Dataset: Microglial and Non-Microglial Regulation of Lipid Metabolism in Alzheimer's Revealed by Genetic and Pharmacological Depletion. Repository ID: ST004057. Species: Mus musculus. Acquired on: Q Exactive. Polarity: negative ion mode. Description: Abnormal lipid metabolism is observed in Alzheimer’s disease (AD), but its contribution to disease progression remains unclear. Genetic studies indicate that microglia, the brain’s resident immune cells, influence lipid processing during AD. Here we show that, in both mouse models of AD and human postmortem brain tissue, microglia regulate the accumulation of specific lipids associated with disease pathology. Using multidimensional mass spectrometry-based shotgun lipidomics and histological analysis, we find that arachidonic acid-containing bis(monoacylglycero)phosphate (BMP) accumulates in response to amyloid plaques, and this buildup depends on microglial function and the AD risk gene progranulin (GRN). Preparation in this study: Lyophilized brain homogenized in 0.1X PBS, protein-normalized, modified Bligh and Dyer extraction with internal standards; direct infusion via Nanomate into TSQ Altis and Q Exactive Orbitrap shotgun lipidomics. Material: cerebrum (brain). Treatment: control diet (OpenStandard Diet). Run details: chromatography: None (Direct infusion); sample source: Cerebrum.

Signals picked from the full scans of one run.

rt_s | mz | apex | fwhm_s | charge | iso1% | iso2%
99 | 771.529 | 6.0e3 | 4 | - | - | -
100 | 919.835 | 6.9e3 | 9 | - | - | -
101 | 595.491 | 9.0e3 | 7 | - | - | -
101 | 876.873 | 8.4e3 | 8 | - | - | -
101 | 909.869 | 7.2e3 | 7 | - | - | -
102 | 805.576 | 2.0e4 | 5 | - | - | -
102 | 802.557 | 1.8e4 | 6 | 1 | 49 | -
102 | 738.504 | 1.6e4 | 4 | - | - | -
102 | 840.562 | 1.6e4 | 5 | - | - | -
102 | 984.813 | 1.5e4 | 4 | - | - | -
102 | 778.573 | 1.4e4 | 6 | - | - | -
102 | 854.495 | 1.4e4 | 6 | - | - | -
102 | 959.420 | 1.3e4 | 5 | - | - | -
102 | 737.590 | 1.3e4 | 4 | - | - | -
102 | 730.951 | 1.3e4 | 4 | - | - | -
102 | 879.604 | 1.2e4 | 6 | - | - | -
102 | 861.546 | 1.2e4 | 6 | - | - | -
102 | 813.546 | 1.2e4 | 7 | - | - | -
102 | 761.993 | 1.2e4 | 7 | - | - | -
102 | 841.531 | 1.1e4 | 7 | - | - | -
102 | 939.833 | 1.0e4 | 7 | - | - | -
102 | 678.463 | 9.9e3 | 7 | - | - | -
102 | 617.353 | 9.7e3 | 7 | - | - | -
102 | 827.455 | 8.8e3 | 3 | - | - | -
102 | 772.484 | 8.5e3 | 10 | - | - | -
102 | 766.393 | 8.5e3 | 7 | - | - | -
102 | 856.507 | 8.2e3 | 9 | - | - | -
102 | 743.884 | 7.7e3 | 7 | - | - | -
102 | 593.285 | 7.6e3 | 16 | - | - | -
102 | 992.862 | 7.4e3 | 6 | - | - | -
102 | 918.944 | 7.2e3 | 9 | - | - | -
102 | 615.521 | 6.7e3 | 4 | - | - | -
102 | 818.838 | 6.5e3 | 4 | - | - | -
102 | 787.566 | 6.5e3 | 5 | - | - | -
102 | 958.421 | 6.4e3 | 3 | - | - | -
102 | 842.431 | 9.0e3 | 4 | - | - | -
102 | 804.951 | 8.2e3 | 6 | - | - | -
102 | 721.500 | 8.2e3 | 4 | - | - | -
102 | 643.946 | 6.0e3 | 3 | - | - | -
103 | 959.865 | 7.4e3 | 7 | - | - | -
